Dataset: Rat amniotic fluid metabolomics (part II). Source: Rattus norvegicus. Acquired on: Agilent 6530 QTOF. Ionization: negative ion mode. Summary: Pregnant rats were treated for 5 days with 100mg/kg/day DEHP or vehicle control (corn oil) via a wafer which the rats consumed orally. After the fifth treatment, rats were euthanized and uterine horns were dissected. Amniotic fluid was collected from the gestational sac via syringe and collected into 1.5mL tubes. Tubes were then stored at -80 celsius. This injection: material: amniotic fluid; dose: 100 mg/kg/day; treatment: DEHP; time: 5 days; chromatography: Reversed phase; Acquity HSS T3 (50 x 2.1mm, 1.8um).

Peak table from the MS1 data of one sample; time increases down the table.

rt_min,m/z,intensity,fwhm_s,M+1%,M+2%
0.71,408.859,2.0e3,4,-,-
0.71,410.858,2.0e3,4,-,-
0.71,466.816,1.9e3,4,-,-
0.71,444.835,1.8e3,4,-,-
0.71,351.864,1.8e3,3,-,-
0.71,526.772,1.6e3,4,-,-
0.71,662.000,1.5e3,3,-,-
0.71,586.887,1.3e3,3,-,-
0.71,584.729,1.2e3,4,-,-
0.71,568.923,1.1e3,3,-,-
0.71,434.952,1.0e3,3,-,-
0.71,524.777,9.8e2,5,-,-
0.73,310.967,4.7e3,5,-,-
0.73,73.041,1.6e3,3,-,-
0.73,474.028,1.5e3,3,-,-
0.73,456.934,1.1e3,5,-,-
0.73,528.780,1.1e3,3,-,-
0.73,160.025,1.6e3,3,-,-
0.73,339.962,1.6e3,5,-,-
0.73,354.932,1.3e3,6,-,-
0.74,162.839,4.4e3,7,-,-
0.74,218.032,2.3e3,3,-,-
0.74,212.873,2.3e3,4,-,-
0.74,280.909,1.2e3,5,-,-
0.74,330.757,1.1e3,3,-,-
0.74,234.975,9.5e2,6,-,-
0.75,184.020,4.2e3,5,-,-
0.75,186.017,1.6e3,2,-,-
0.75,151.004,1.4e3,2,-,-
0.75,278.896,1.3e3,3,-,-
0.75,150.039,1.2e3,5,-,-
0.75,262.972,1.1e3,3,-,-
0.75,292.816,1.1e3,4,-,-
0.75,265.956,1.0e3,4,-,-
0.75,311.053,1.0e3,5,-,-
0.75,278.830,1.0e3,4,-,-
0.76,225.061,4.4e3,5,-,-
0.76,206.002,4.0e3,4,-,-
0.76,207.999,1.7e3,4,-,-
0.76,160.960,1.7e3,4,-,-
0.76,88.983,1.5e3,4,-,-
0.76,159.029,1.2e3,9,-,-
0.76,102.957,1.2e3,3,-,-
0.76,352.773,1.0e3,4,-,-
0.77,154.917,3.9e3,6,-,-
0.77,234.860,2.4e3,5,-,-
0.77,294.815,1.8e3,4,-,-
0.77,236.857,1.4e3,5,-,-
0.77,289.063,1.2e3,11,-,-
0.77,57.977,1.1e3,3,-,-
0.77,263.965,1.1e3,4,-,-
0.78,213.889,4.7e3,2,-,-
0.78,228.994,4.6e3,8,-,-
0.78,262.899,3.0e3,3,-,-
0.78,264.900,2.2e3,3,-,-
0.78,177.028,1.6e3,9,-,-
0.78,176.900,1.1e3,12,-,-
0.78,206.939,3.8e3,3,-,-
0.78,103.003,3.4e3,4,-,-
0.78,223.973,2.6e3,3,-,-
0.78,266.930,2.4e3,3,-,-
0.78,143.031,2.4e3,3,-,-
0.78,277.067,1.6e3,3,-,-
0.78,374.914,1.1e3,3,-,-
0.78,197.023,1.1e3,7,-,-
0.79,260.998,4.8e3,4,-,-
0.79,328.105,3.6e3,4,-,-
0.79,267.069,2.5e3,4,-,-
0.79,253.090,2.2e3,5,-,-
0.79,363.103,1.6e3,3,-,-
0.79,122.024,1.4e3,3,-,-
0.79,210.983,1.4e3,5,-,-
0.79,428.969,1.3e3,3,-,-
0.79,256.981,1.3e3,4,-,-
0.79,120.037,1.2e3,4,-,-
0.80,176.027,4.3e3,7,-,-
0.80,269.026,3.9e3,10,-,-
0.80,381.036,2.5e3,4,-,-
0.80,247.044,1.9e3,5,-,-
0.80,247.087,1.8e3,3,-,-
0.80,373.004,1.7e3,3,-,-
0.80,285.079,1.7e3,4,-,-
0.80,230.963,1.3e3,3,-,-
0.81,350.109,5.0e3,6,-,-
0.81,303.033,3.6e3,4,-,-
0.81,371.012,2.9e3,4,-,-
0.81,252.982,2.3e3,11,-,-
0.81,175.142,1.8e3,7,-,-
0.81,425.063,1.7e3,3,-,-
0.81,342.967,1.7e3,3,-,-
0.81,375.021,1.6e3,10,-,-
0.81,364.993,1.1e3,3,-,-
0.82,126.018,3.7e3,7,-,-
0.82,355.960,1.8e3,6,-,-
0.82,419.042,1.2e3,8,-,-
0.83,300.009,2.7e3,4,-,-
0.83,286.060,2.3e3,4,-,-
0.83,444.997,2.2e3,3,-,-
0.83,332.105,1.6e3,4,-,-
0.83,301.912,1.4e3,6,-,-
0.83,420.052,1.4e3,3,-,-
0.83,388.097,1.3e3,6,-,-
0.83,412.019,1.2e3,5,-,-
0.83,251.077,1.1e3,4,-,-
0.83,304.934,1.1e3,7,-,-
0.83,321.058,1.0e3,8,-,-
0.83,238.036,3.0e3,3,-,-
0.83,488.042,2.7e3,2,-,-
0.83,449.029,2.2e3,2,-,-
0.83,546.001,1.5e3,3,-,-
0.83,451.031,1.4e3,5,-,-
0.83,572.018,1.3e3,3,-,-
0.83,421.992,1.2e3,3,-,-
0.83,371.114,1.2e3,4,-,-
0.83,385.053,1.0e3,2,-,-
0.83,454.943,1.0e3,3,-,-
0.84,430.083,5.2e3,2,-,-
0.84,341.042,4.8e3,4,-,-
0.84,113.027,4.1e3,3,-,-
0.84,342.046,3.9e3,7,-,-
0.84,396.977,2.7e3,4,-,-
0.84,420.994,2.1e3,3,-,-
0.84,363.022,1.9e3,5,-,-
0.84,482.113,1.4e3,3,-,-
0.84,456.966,1.3e3,3,-,-
0.84,207.050,1.2e3,14,-,-
0.84,503.076,1.2e3,2,-,-
0.84,132.868,1.1e3,15,-,-
0.84,395.975,1.1e3,12,-,-
0.84,452.941,1.1e3,3,-,-
0.84,69.035,1.0e3,7,-,-
0.84,540.071,1.0e3,3,-,-
0.84,598.033,9.3e2,2,-,-
0.85,320.062,4.3e3,9,-,-
0.85,339.017,3.3e3,3,-,-
0.85,394.980,3.2e3,4,-,-
0.85,245.951,2.8e3,4,-,-
0.85,248.984,1.8e3,7,-,-
0.85,327.932,1.8e3,8,-,-
0.85,323.024,1.4e3,2,-,-
0.85,189.000,1.4e3,5,-,-
0.85,85.030,1.4e3,9,-,-
0.85,129.142,1.2e3,4,-,-
0.86,221.012,5.2e3,7,-,-
0.86,305.940,3.6e3,5,-,-
0.86,374.117,3.4e3,6,-,-
0.86,389.054,3.3e3,5,-,-
0.86,443.103,1.6e3,5,-,-
0.86,359.986,1.3e3,2,-,-
0.87,331.093,2.6e3,7,-,-
0.87,309.966,2.2e3,7,-,-
0.87,88.041,2.1e3,3,-,-
0.87,68.997,2.1e3,7,-,-
0.87,221.073,1.8e3,4,-,-
0.87,473.024,1.0e3,5,-,-
0.87,158.043,9.5e2,6,-,-
0.88,229.047,4.5e3,4,-,-
0.88,156.915,1.7e3,7,-,-
0.88,68.051,1.4e3,4,-,-
0.88,415.057,1.8e3,2,-,-
0.88,165.039,1.6e3,6,-,-
0.88,331.955,1.5e3,6,-,-
0.88,318.019,1.3e3,5,-,-
0.88,216.908,1.2e3,13,-,-
0.88,271.956,9.3e2,6,-,-
0.89,101.025,3.8e3,7,-,-
0.89,479.115,1.7e3,6,-,-
0.89,326.988,1.4e3,4,-,-
0.89,355.950,1.3e3,3,-,-
0.89,137.033,1.1e3,5,-,-
0.89,397.982,9.6e2,9,-,-
0.89,291.078,9.6e2,5,-,-
0.90,116.035,3.5e3,4,-,-
0.90,180.992,2.9e3,5,-,-
0.90,177.039,1.7e3,6,-,-
0.90,147.988,1.1e3,4,-,-
0.90,353.942,1.0e3,4,-,-
0.91,181.068,3.0e3,5,-,-
0.91,149.044,2.9e3,8,-,-
0.91,163.059,2.4e3,6,-,-
0.91,335.106,2.1e3,3,-,-
0.91,426.149,1.4e3,5,-,-
0.91,408.000,1.2e3,3,-,-
0.91,418.026,1.0e3,3,-,-
0.91,288.921,9.3e2,3,-,-
0.92,346.055,5.0e3,4,28,-
0.92,204.016,2.0e3,6,-,-
0.92,260.995,1.9e3,4,-,-
0.92,379.965,1.8e3,3,-,-
0.92,334.093,1.3e3,10,-,-
0.92,134.867,1.2e3,10,-,-
0.92,371.011,1.1e3,6,-,-
0.93,166.049,3.4e3,4,-,-
0.93,295.986,3.2e3,7,-,-
0.93,316.114,2.8e3,4,-,-
0.93,206.007,1.9e3,5,-,-
0.93,264.057,3.8e3,4,-,-
0.93,287.056,1.8e3,4,-,-
0.93,306.016,1.7e3,6,-,-
0.93,352.049,1.6e3,3,-,-
0.93,159.029,1.5e3,4,-,-
0.93,289.068,1.4e3,7,-,-
0.93,192.074,1.2e3,2,-,-
0.94,71.014,2.6e3,3,-,-
0.94,172.962,1.4e3,2,-,-
0.94,323.008,1.2e3,3,-,-
0.95,91.030,4.6e3,2,-,-
0.95,96.961,4.4e3,14,-,-
0.95,350.039,3.9e3,6,-,-
0.95,270.094,2.7e3,4,-,-
0.95,285.073,2.5e3,3,-,-
0.95,412.025,1.5e3,6,-,-
0.95,501.043,1.1e3,5,-,-
0.98,116.032,3.4e3,5,-,-
1.01,116.071,4.5e3,21,-,-
1.01,427.011,4.4e3,3,-,-
1.01,250.976,4.2e3,3,-,-
1.01,448.994,2.0e3,3,-,-
1.01,133.013,1.6e3,4,-,-
1.01,333.959,1.3e3,4,-,-
1.01,546.961,9.9e2,3,-,-
1.02,332.951,5.0e3,4,-,-
1.02,416.056,3.0e3,3,-,-
1.02,144.030,2.9e3,5,-,-
1.02,360.064,1.9e3,15,-,-
1.02,272.956,1.9e3,3,-,-
1.02,263.013,1.7e3,5,-,-
1.02,379.962,1.5e3,3,-,-
1.02,524.980,1.4e3,2,-,-
1.02,388.100,1.0e3,8,-,-
1.02,87.009,9.8e2,3,-,-
1.02,147.987,9.3e2,4,-,-
1.02,382.981,9.2e2,4,-,-
1.03,217.031,4.8e3,14,-,-
1.03,247.040,4.5e3,5,-,-
1.03,213.003,2.2e3,4,-,-
1.03,161.046,2.2e3,12,-,-
1.03,354.937,1.7e3,4,-,-
1.03,266.933,1.4e3,4,-,-
1.03,218.040,1.6e3,7,-,-
1.03,379.101,1.5e3,3,-,-
1.03,165.039,1.4e3,16,-,-
1.03,92.928,1.2e3,10,-,-
1.03,254.979,1.1e3,7,-,-
1.04,101.024,1.9e3,41,-,-
1.04,295.984,1.8e3,12,-,-
1.04,85.030,1.6e3,5,-,-
1.04,360.122,1.5e3,4,-,-
1.04,246.060,1.2e3,6,-,-
1.04,213.889,1.2e3,11,-,-
1.04,387.017,1.1e3,4,-,-
1.04,215.886,1.0e3,12,-,-
1.04,277.064,9.5e2,3,-,-
1.05,113.020,1.8e3,4,-,-
1.05,218.985,1.3e3,5,-,-
1.05,194.989,1.1e3,4,-,-
1.06,155.012,2.0e3,7,-,-
1.06,230.964,1.6e3,4,-,-
1.06,142.050,1.1e3,7,-,-
1.07,171.008,1.7e3,6,-,-
1.08,258.950,4.2e3,4,14,-
1.08,331.027,3.2e3,4,-,-
1.08,166.015,3.2e3,5,-,-
1.08,320.074,3.2e3,5,-,-
1.08,99.008,2.4e3,4,-,-
1.08,196.960,2.1e3,5,-,-
1.08,156.916,1.5e3,6,-,-
1.08,197.806,1.5e3,7,-,-
1.08,378.033,1.3e3,3,-,-
1.08,139.001,1.2e3,3,-,-
1.08,400.010,1.2e3,6,-,-
1.08,238.963,1.2e3,2,-,-
1.08,237.968,9.4e2,4,-,-
1.08,185.007,4.9e3,4,-,-
1.08,342.055,4.1e3,5,-,-
1.08,176.975,3.7e3,4,-,-
1.08,280.931,1.7e3,2,-,-
1.08,195.809,1.6e3,3,-,-
1.08,194.926,1.2e3,7,-,-
1.08,206.987,1.1e3,5,-,-
1.09,277.859,1.5e3,4,-,-
1.09,294.927,1.4e3,3,-,-
1.09,341.036,1.4e3,6,-,-
1.09,232.935,1.2e3,4,-,-
1.11,147.027,4.1e3,5,-,-
1.12,268.043,1.9e3,9,-,-
1.12,160.841,1.8e3,12,-,-
1.12,269.081,1.7e3,4,-,-
1.12,956.978,9.8e2,30,-,-
1.12,381.960,9.5e2,9,-,-
1.13,162.838,2.0e3,13,-,-
1.13,359.980,1.2e3,3,-,-
1.13,238.890,1.2e3,8,-,-
1.13,419.970,1.0e3,6,-,-
1.13,131.042,1.2e3,10,-,-
1.13,186.928,1.0e3,12,-,-
1.14,307.939,1.3e3,6,-,-
1.15,957.969,1.2e3,29,-,-
1.16,297.997,1.2e3,3,-,-
1.16,205.034,1.2e3,15,-,-
1.16,241.042,9.8e2,5,-,-
1.16,315.972,9.4e2,6,-,-
1.17,367.939,1.5e3,4,-,-
1.17,288.880,1.4e3,3,-,-
1.17,307.940,1.3e3,10,-,-
1.18,164.012,4.1e3,5,-,-
1.18,308.097,4.0e3,5,29,-
1.18,305.941,2.6e3,7,-,-
1.18,389.050,2.6e3,5,-,-
1.18,451.040,2.6e3,6,-,-
1.18,166.012,2.4e3,7,-,-
1.18,218.057,2.2e3,3,-,-
1.18,399.008,2.0e3,4,-,-
1.18,342.045,1.9e3,4,-,-
1.18,399.077,1.6e3,4,-,-
1.18,337.018,1.5e3,5,-,-
1.18,249.983,1.3e3,4,-,-
1.18,391.056,1.3e3,4,-,-
1.18,290.876,1.3e3,5,-,-
1.18,258.077,1.2e3,3,-,-
1.18,473.023,1.1e3,5,-,-
1.18,327.927,9.5e2,5,-,-
1.18,257.993,9.2e2,4,-,-
1.18,393.066,1.7e3,6,-,-
1.18,443.094,1.6e3,3,-,-
1.18,276.059,1.2e3,7,-,-
1.18,534.144,1.1e3,5,-,-
1.19,359.984,1.2e3,6,-,-
1.19,354.050,1.1e3,3,-,-
1.19,367.986,1.1e3,5,-,-
1.21,174.960,2.3e3,2,-,-
1.21,269.081,1.3e3,4,-,-
1.22,316.041,2.6e3,12,-,-
1.22,321.998,1.8e3,10,-,-
1.22,238.889,1.3e3,6,-,-
1.23,217.036,3.4e3,10,-,-
1.23,293.072,2.4e3,7,-,-
1.23,71.014,9.7e2,5,-,-
1.23,306.013,2.0e3,10,-,-
1.23,250.000,1.6e3,3,-,-
1.23,412.024,1.3e3,7,-,-
1.23,270.967,1.1e3,6,-,-
1.24,404.130,3.6e3,4,-,-
1.24,88.041,2.4e3,4,-,-
1.24,374.117,1.8e3,3,-,-
1.24,354.058,1.3e3,6,-,-
1.24,412.030,9.9e2,5,-,-
1.25,350.108,4.0e3,6,19,-
1.25,155.013,3.9e3,7,-,-
1.25,357.974,3.3e3,14,-,-
1.25,295.983,1.8e3,4,-,-
1.25,190.021,1.5e3,10,-,-
1.25,297.981,1.2e3,8,-,-
1.25,198.038,1.2e3,4,-,-
1.25,367.999,1.2e3,7,40,-
1.26,295.986,1.7e3,8,-,-
1.26,463.122,1.3e3,4,-,-
1.26,221.009,1.2e3,6,-,-
1.26,381.957,9.8e2,6,-,-
1.27,419.967,1.9e3,8,-,-
1.27,638.123,1.6e3,5,54,51
1.27,159.029,1.5e3,12,-,-
1.27,174.074,1.0e3,6,-,-
1.27,463.929,1.0e3,16,-,-
1.27,245.063,9.8e2,4,-,-
1.28,405.107,3.7e3,7,25,-
1.28,445.093,2.8e3,5,-,-
1.28,129.021,2.8e3,5,-,-
1.28,310.025,2.5e3,6,-,-
1.28,495.134,1.7e3,8,-,-
1.28,359.972,1.5e3,5,-,-
1.28,397.979,1.3e3,9,-,-
1.28,489.116,1.0e3,4,-,-
1.28,218.042,4.5e3,5,-,-
1.28,580.162,3.5e3,4,40,-
1.28,525.055,3.1e3,6,27,13
1.28,519.043,2.8e3,5,29,-
1.28,249.056,2.4e3,12,-,-
1.28,435.066,2.3e3,7,25,44
1.28,638.119,1.9e3,5,44,41
1.28,175.021,1.9e3,9,-,-
1.28,722.095,1.7e3,5,40,-
1.28,644.136,1.7e3,5,39,39
1.28,783.216,1.6e3,3,-,-
1.28,242.062,1.5e3,6,-,-
1.28,133.015,1.5e3,10,-,-
1.28,421.169,1.4e3,4,-,-
1.28,163.036,1.3e3,8,-,-
1.28,789.233,1.2e3,5,56,-
1.28,596.133,1.0e3,3,-,-
1.28,583.012,1.0e3,5,-,-
1.28,728.110,1.0e3,5,-,-
1.28,648.149,9.8e2,4,42,-
1.28,187.041,9.4e2,7,-,-
1.29,276.069,4.4e3,3,25,-
1.29,360.127,3.0e3,10,-,-
1.29,399.096,2.1e3,6,-,-
1.29,361.987,1.8e3,9,-,-
1.29,278.073,1.5e3,5,-,-
1.29,497.057,1.5e3,5,-,-
